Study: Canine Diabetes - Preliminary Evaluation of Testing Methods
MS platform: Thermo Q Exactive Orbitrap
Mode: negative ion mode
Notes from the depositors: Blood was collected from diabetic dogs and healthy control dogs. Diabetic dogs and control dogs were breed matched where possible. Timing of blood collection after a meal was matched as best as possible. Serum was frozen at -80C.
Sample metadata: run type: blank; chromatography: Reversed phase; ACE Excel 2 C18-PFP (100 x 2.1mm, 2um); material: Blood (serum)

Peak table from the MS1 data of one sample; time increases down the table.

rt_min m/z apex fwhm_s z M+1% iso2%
2.03 199.805 5.9e4 18 - - -
2.03 153.032 5.7e4 11 - - -
2.03 205.840 3.2e4 4 - - -
2.03 117.019 5.3e4 6 - - -
2.03 189.999 4.1e4 17 - - -
2.04 232.903 3.0e5 306 - - -
2.05 222.936 1.1e5 247 - - -
2.05 88.901 6.6e4 1 - - -
2.05 89.077 6.4e4 1 - - -
2.05 218.960 3.5e4 3 - - -
2.06 88.965 2.3e5 25 - - -
2.06 92.007 1.8e5 10 - - -
2.09 88.899 6.6e4 1 - - -
2.09 103.040 1.0e5 4 - - -
2.13 100.988 1.3e5 5 - - -
2.13 208.947 5.1e4 272 - - -
2.13 188.913 2.6e5 321 - - -
2.18 100.988 1.4e5 4 - - -
2.18 89.075 8.8e4 4 - - -
2.18 92.007 1.7e5 3 - - -
2.19 82.954 5.8e4 48 - - -
2.19 150.983 3.3e4 9 - - -
2.22 147.030 1.6e5 4 - - -
2.22 88.902 3.4e4 2 - - -
2.22 152.047 3.2e5 4 - - -
2.23 254.884 3.8e4 26 - - -
2.23 103.040 7.3e4 8 - - -
2.24 88.899 1.0e5 3 - - -
2.25 89.077 5.9e4 1 - - -
2.25 233.010 1.0e5 4 - - -
2.25 222.096 4.1e4 3 - - -
2.26 120.029 9.5e4 3 - - -
2.26 84.009 4.6e4 7 - - -
2.26 118.992 3.5e4 98 - - -
2.26 143.015 3.5e4 3 - - -
2.27 76.039 6.1e4 3 - - -
2.27 189.020 8.9e4 4 - - -
2.27 211.002 3.5e4 3 - - -
2.27 178.991 3.2e4 3 - - -
2.28 310.917 3.2e4 4 - - -
2.28 89.075 1.3e5 2 - - -
2.29 82.971 8.8e4 378 - - -
2.30 88.899 1.1e5 3 - - -
2.30 231.955 3.3e4 10 - - -
2.31 230.899 3.6e4 11 - - -
2.32 88.901 4.9e4 2 - - -
2.34 89.010 2.2e5 42 - - -
2.36 180.881 3.8e4 31 - - -
2.40 252.907 4.2e4 84 - - -
2.40 244.928 3.4e4 6 - - -
2.43 136.932 5.5e4 185 - - -
2.44 302.898 3.8e4 9 - - -
2.47 88.901 5.2e4 4 - - -
2.48 89.075 7.2e4 5 - - -
2.51 88.899 5.9e4 2 - - -
2.52 92.007 1.8e5 21 - - -
2.53 117.019 5.4e4 6 - - -
2.54 148.955 1.2e5 236 - - -
2.54 160.842 3.0e5 11 - - -
2.54 162.839 2.6e5 11 - - -
2.54 230.976 4.2e4 17 - - -
2.54 282.037 3.4e4 3 - - -
2.55 164.836 8.6e4 9 - - -
2.55 266.065 3.2e4 2 - - -
2.56 170.833 3.5e4 6 - - -
2.56 100.988 1.3e5 22 - - -
2.59 89.011 1.4e5 1 - - -
2.61 144.977 4.4e4 33 - - -
2.61 244.928 3.3e4 18 - - -
2.62 100.988 1.3e5 5 - - -
2.62 88.901 7.7e4 4 - - -
2.62 89.077 7.4e4 2 - - -
2.63 89.075 1.3e5 2 - - -
2.63 88.899 1.2e5 3 - - -
2.65 197.808 7.4e4 45 - - -
2.65 195.811 7.1e4 13 - - -
2.65 255.822 6.1e4 47 - - -
2.69 256.901 3.9e4 21 - - -
2.70 89.075 9.9e4 3 - - -
2.70 88.899 1.1e5 2 - - -
2.71 89.077 6.4e4 1 - - -
2.71 231.895 3.6e4 78 - - -
2.72 199.805 4.1e4 21 - - -
2.73 100.988 1.4e5 9 - - -
2.73 88.901 6.4e4 2 - - -
2.74 340.937 4.3e4 6 - - -
2.75 268.953 6.9e4 271 - - -
2.78 89.075 1.1e5 4 - - -
2.79 89.077 7.1e4 2 - - -
2.80 284.917 8.6e4 260 - - -
2.82 88.901 8.2e4 4 - - -
2.86 183.041 3.6e4 4 - - -
2.87 316.947 3.3e4 2 - - -
2.87 308.915 3.8e4 16 - - -
2.87 100.988 1.4e5 18 - - -
2.89 89.075 8.9e4 2 - - -
2.89 88.899 7.0e4 2 - - -
2.91 92.007 1.9e5 36 - - -
2.92 150.963 1.0e5 263 - - -
2.96 161.046 6.2e4 4 - - -
2.97 89.011 1.5e5 2 - - -
2.98 258.914 3.2e4 2 - - -
2.98 229.916 3.5e4 17 - - -
2.99 89.075 1.0e5 2 - - -
2.99 290.933 3.3e4 3 - - -
3.00 88.899 8.9e4 3 - - -
3.01 88.901 8.2e4 3 - - -
3.01 89.077 6.7e4 3 - - -
3.06 89.010 2.3e5 35 - - -
3.07 238.091 5.4e4 4 - - -
3.08 144.945 4.1e4 10 - - -
3.09 89.075 7.5e4 1 - - -
3.09 88.899 6.9e4 1 - - -
3.13 117.019 4.0e4 11 - - -
3.14 257.819 5.9e4 47 - - -
3.18 92.007 1.8e5 9 - - -
3.18 89.075 1.1e5 2 - - -
3.18 88.898 8.4e4 2 - - -
3.19 88.901 6.7e4 2 - - -
3.20 88.965 2.3e5 25 - - -
3.21 72.992 2.9e5 147 - - -
3.22 352.931 5.1e4 94 - - -
3.23 222.947 1.1e5 247 - - -
3.27 316.948 3.2e4 2 - - -
3.31 88.900 8.1e4 2 - - -
3.31 89.077 5.5e4 1 - - -
3.32 96.960 1.4e5 48 - - -
3.32 418.903 2.2e5 250 - - -
3.34 100.988 1.5e5 15 - - -
3.36 93.008 9.3e4 152 - - -
3.36 144.978 3.9e4 11 - - -
3.36 210.972 3.6e4 5 - - -
3.36 248.087 3.2e4 4 - - -
3.36 92.007 1.7e5 2 - - -
3.36 254.074 1.5e5 4 - - -
3.37 316.044 4.0e4 4 - - -
3.37 266.945 3.5e4 7 - - -
3.38 202.969 6.9e4 256 - - -
3.39 180.067 4.4e4 4 - - -
3.39 92.007 1.8e5 6 - - -
3.39 88.899 7.3e4 4 - - -
3.40 89.075 9.1e4 2 - - -
3.40 88.901 6.6e4 2 - - -
3.41 118.992 3.7e4 53 - - -
3.46 334.921 1.3e5 244 1 6 -
3.46 89.075 1.0e5 1 - - -
3.46 88.899 9.5e4 2 - - -
3.46 344.880 6.7e4 204 - - -
3.47 195.811 5.2e4 41 - - -
3.47 231.955 3.3e4 13 - - -
3.49 92.007 1.7e5 4 - - -
3.50 302.898 4.1e4 18 - - -
3.51 312.895 5.6e4 121 - - -
3.52 88.899 8.5e4 2 - - -
3.54 89.075 1.0e5 2 - - -
3.54 257.819 5.2e4 30 - - -
3.54 199.805 3.3e4 5 - - -
3.55 117.019 4.0e4 4 - - -
3.58 310.932 3.6e4 2 - - -
3.59 129.019 9.7e4 11 - - -
3.61 88.902 4.3e4 3 - - -
3.62 89.075 1.3e5 2 - - -
3.63 88.899 1.1e5 4 - - -
3.63 113.024 5.3e4 6 - - -
3.65 88.965 2.4e5 11 - - -
3.65 100.988 1.5e5 17 - - -
3.65 89.077 9.8e4 1 - - -
3.65 197.808 6.3e4 53 - - -
3.66 145.051 1.4e5 5 - - -
3.66 111.973 4.5e4 225 - - -
3.68 328.907 5.3e4 116 - - -
3.68 118.992 3.3e4 40 - - -
3.70 88.899 1.0e5 3 - - -
3.72 89.075 1.1e5 5 - - -
3.73 92.007 1.8e5 16 - - -
3.74 82.954 4.3e4 52 - - -
3.75 308.930 3.6e4 4 - - -
3.76 258.914 3.3e4 1 - - -
3.78 89.075 7.7e4 2 - - -
3.79 222.096 6.9e4 4 1 12 -
3.86 89.075 9.1e4 1 - - -
3.89 238.091 5.1e4 5 - - -
3.93 156.963 4.3e4 270 - - -
3.95 89.075 6.8e4 2 - - -
3.96 88.899 8.2e4 1 - - -
3.97 530.880 4.9e4 132 - - -
3.98 92.007 1.8e5 10 - - -
4.00 88.899 9.2e4 2 - - -
4.02 240.928 1.5e5 323 - - -
4.05 117.056 8.8e4 6 - - -
4.07 176.961 7.5e4 457 - - -
4.09 230.976 3.8e4 6 - - -
4.11 89.075 1.3e5 1 - - -
4.11 310.917 3.2e4 2 - - -
4.11 92.007 1.8e5 3 - - -
4.11 88.899 1.0e5 2 - - -
4.11 117.019 3.4e4 5 - - -
4.11 89.076 9.5e4 1 - - -
4.16 89.075 7.4e4 1 - - -
4.17 89.010 2.5e5 59 - - -
4.17 231.955 3.7e4 4 - - -
4.18 246.970 6.1e4 240 - - -
4.19 89.075 6.9e4 2 - - -
4.24 313.946 4.3e4 13 - - -
4.24 96.960 1.3e5 138 - - -
4.24 152.959 4.1e4 44 - - -
4.26 100.988 1.6e5 43 - - -
4.26 89.075 7.6e4 2 - - -
4.29 172.970 6.2e4 246 - - -
4.29 112.004 3.3e4 15 - - -
4.32 89.075 1.1e5 1 - - -
4.32 88.899 8.2e4 1 - - -
4.33 92.007 1.9e5 13 - - -
4.34 88.965 2.2e5 8 - - -
4.34 118.987 7.7e4 270 - - -
4.35 117.019 3.4e4 2 - - -
4.35 424.920 7.4e4 254 - - -
4.35 216.930 1.7e5 316 - - -
4.38 240.910 9.6e4 241 - - -
4.40 84.990 1.9e5 338 - - -
4.41 89.011 1.3e5 2 - - -
4.42 92.007 1.9e5 8 - - -
4.43 88.899 1.2e5 4 - - -
4.43 136.910 3.7e4 2 - - -
4.43 244.929 3.2e4 2 - - -
4.45 88.966 1.9e5 2 - - -
4.45 89.075 1.4e5 3 - - -
4.45 196.921 1.1e5 250 - - -
4.46 88.901 7.2e4 3 - - -
4.46 89.077 5.1e4 3 - - -
4.47 100.988 1.5e5 10 - - -
4.51 440.885 3.2e4 1 - - -
4.52 184.970 4.1e4 10 - - -
4.52 88.965 2.2e5 12 - - -
4.53 252.984 3.3e4 3 - - -
4.53 92.007 1.8e5 7 - - -
4.53 88.899 8.3e4 3 - - -
4.54 118.992 3.5e4 13 - - -
4.57 176.936 9.0e4 247 - - -
4.61 100.988 1.4e5 8 - - -
4.62 89.075 1.4e5 2 - - -
4.63 88.899 1.1e5 2 - - -
4.63 118.992 3.3e4 5 - - -
4.65 131.035 6.9e4 5 - - -
4.66 89.010 2.3e5 18 - - -
4.67 100.988 1.3e5 1 - - -
4.68 88.901 5.1e4 2 - - -
4.69 203.983 4.4e4 29 - - -
4.69 100.988 1.6e5 6 - - -
4.71 88.899 1.0e5 2 - - -
4.71 89.077 6.0e4 2 - - -
4.74 92.007 1.8e5 12 - - -
4.74 246.945 4.9e4 85 - - -
4.75 157.979 4.2e4 6 - - -
4.80 89.075 1.1e5 1 - - -
4.80 88.899 1.2e5 1 - - -
4.81 202.941 2.5e5 308 - - -
4.81 89.077 8.4e4 2 - - -
4.81 88.901 7.0e4 2 - - -
4.81 316.948 3.7e4 2 - - -
4.86 172.940 2.7e5 363 - - -
4.86 88.965 2.2e5 5 - - -
4.86 219.949 3.3e4 17 - - -
4.87 88.899 1.1e5 2 - - -
4.87 244.929 3.7e4 2 - - -
4.87 89.075 1.5e5 1 - - -
4.88 88.901 9.7e4 1 - - -
4.88 89.077 9.7e4 2 - - -
4.90 308.931 3.4e4 3 - - -
4.93 307.929 1.0e5 249 - - -
4.95 256.955 6.1e4 243 - - -
4.96 162.988 4.8e4 25 - - -
4.96 330.923 5.0e4 199 - - -
4.97 89.075 1.2e5 3 - - -
4.99 118.992 3.2e4 12 - - -
4.99 88.900 8.2e4 1 - - -
5.00 89.077 3.3e4 1 - - -
5.01 88.965 2.3e5 3 - - -
5.01 229.963 3.4e4 4 - - -
5.01 180.999 4.3e4 55 - - -
5.02 92.007 1.9e5 16 - - -
5.02 290.948 5.7e4 231 - - -
5.02 117.986 2.2e5 282 - - -
5.03 89.075 1.0e5 3 - - -
5.04 89.010 2.3e5 4 - - -
5.04 144.978 4.3e4 14 - - -
5.05 186.965 2.1e5 316 - - -
5.05 88.899 8.3e4 2 - - -
5.12 178.958 9.9e4 337 - - -
5.12 102.949 3.3e4 2 - - -
5.13 88.899 1.1e5 2 - - -
5.13 117.019 3.5e4 8 - - -
5.14 89.075 1.3e5 4 - - -
5.14 88.901 6.0e4 2 - - -
5.15 302.898 3.4e4 26 - - -
5.16 92.007 1.9e5 10 - - -
5.16 374.912 5.9e4 235 - - -
5.18 89.077 6.5e4 2 - - -
5.18 89.010 2.2e5 9 - - -
5.23 257.819 4.6e4 6 - - -
5.24 88.901 3.6e4 2 - - -
5.25 89.010 2.1e5 3 - - -
5.26 92.007 1.7e5 2 - - -
5.27 231.978 4.3e4 28 - - -
5.28 88.899 6.7e4 2 - - -
5.28 89.010 2.3e5 14 - - -
5.28 263.939 4.3e4 9 - - -
5.30 88.965 2.3e5 4 - - -
5.30 93.007 9.1e4 237 - - -
5.30 244.928 3.2e4 3 - - -
5.31 92.007 1.7e5 1 - - -
5.36 134.994 3.1e5 238 - - -
5.36 92.007 2.0e5 15 - - -
5.36 138.965 5.6e4 240 - - -
5.36 254.884 3.2e4 3 - - -
5.37 100.988 1.6e5 60 - - -
5.38 88.965 2.2e5 6 - - -
5.38 89.075 1.2e5 3 - - -
5.38 88.901 6.1e4 5 - - -
5.39 88.899 1.1e5 1 - - -
5.45 89.074 7.8e4 2 - - -
5.46 117.019 3.2e4 3 - - -
5.46 88.900 9.9e4 2 - - -
5.47 88.965 2.2e5 10 - - -
5.52 89.075 1.3e5 2 - - -
5.52 88.899 7.9e4 2 - - -
5.53 88.900 9.7e4 1 - - -
5.55 89.010 2.3e5 17 - - -
5.56 224.963 7.3e4 308 - - -
5.59 84.009 6.0e4 11 - - -
5.62 89.077 4.2e4 2 - - -
5.62 89.075 9.1e4 3 - - -
5.62 88.899 8.3e4 2 - - -
5.63 92.007 1.7e5 4 - - -
5.63 88.965 2.2e5 13 - - -
5.63 88.901 5.0e4 4 - - -
5.68 89.076 8.1e4 2 - - -
5.71 92.007 1.9e5 5 - - -
5.72 195.811 3.4e4 7 - - -
5.75 88.899 6.3e4 2 - - -
5.75 89.075 1.1e5 1 - - -
5.76 88.901 5.7e4 2 - - -
5.78 100.988 1.1e5 1 - - -
5.80 100.988 1.1e5 4 - - -
5.81 197.808 3.9e4 11 - - -
5.82 89.077 7.5e4 1 - - -
5.85 89.075 9.5e4 3 - - -
5.86 88.899 9.0e4 4 - - -
5.87 197.040 3.2e4 3 - - -
5.87 231.955 7.0e4 52 - - -
5.87 101.007 5.9e4 70 - - -
5.87 210.972 5.8e4 4 - - -
5.88 89.077 6.1e4 2 - - -
5.88 298.917 2.1e5 10 1 15 8
5.88 132.995 9.8e4 4 - - -
5.88 88.966 1.7e5 10 - - -
5.89 100.988 1.1e5 5 - - -
5.90 92.007 1.8e5 11 - - -
5.90 88.901 3.5e4 2 - - -
5.91 189.999 7.0e4 45 - - -
5.92 92.007 1.9e5 2 - - -
5.93 89.076 4.4e4 1 - - -
5.94 257.819 4.4e4 16 - - -
5.94 127.999 6.7e4 46 - - -
5.95 92.007 1.9e5 2 - - -
5.96 100.988 8.6e4 4 - - -
5.96 88.899 5.2e4 1 - - -
5.97 92.025 1.3e5 12 - - -
5.98 149.009 7.5e4 43 - - -
5.99 197.808 4.4e4 3 - - -
6.00 89.075 5.2e4 1 - - -
6.00 302.898 3.7e4 107 - - -
6.00 89.010 1.6e5 5 - - -
6.00 211.981 5.9e4 55 - - -
6.00 88.901 4.0e4 3 - - -
6.00 134.009 3.2e4 21 - - -
6.01 146.010 1.1e5 54 - - -
6.02 174.004 5.4e4 39 - - -
6.04 92.025 1.5e5 3 - - -
6.06 158.009 8.0e4 49 - - -
6.06 100.988 9.3e4 5 - - -
6.06 89.075 5.3e4 2 - - -
6.07 115.999 8.5e4 64 - - -
6.08 92.007 1.9e5 18 - - -
6.08 92.025 1.5e5 2 1 5 -
6.08 131.035 1.2e5 4 - - -
6.09 92.025 1.6e5 2 1 5 -
6.10 99.020 9.6e4 17 - - -
6.11 155.010 8.6e4 46 - - -
6.12 92.928 3.0e5 1 - - -
6.12 94.925 2.0e5 1 - - -
6.12 215.032 8.1e4 1 - - -
6.12 231.026 5.5e4 53 - - -
6.12 195.811 4.4e4 1 - - -
6.12 74.961 3.6e4 3 - - -
6.13 100.988 6.7e4 1 - - -
6.13 92.025 1.6e5 2 - - -
6.15 258.915 3.5e4 10 - - -
6.15 92.025 1.6e5 1 - - -
6.15 88.899 7.6e4 2 - - -
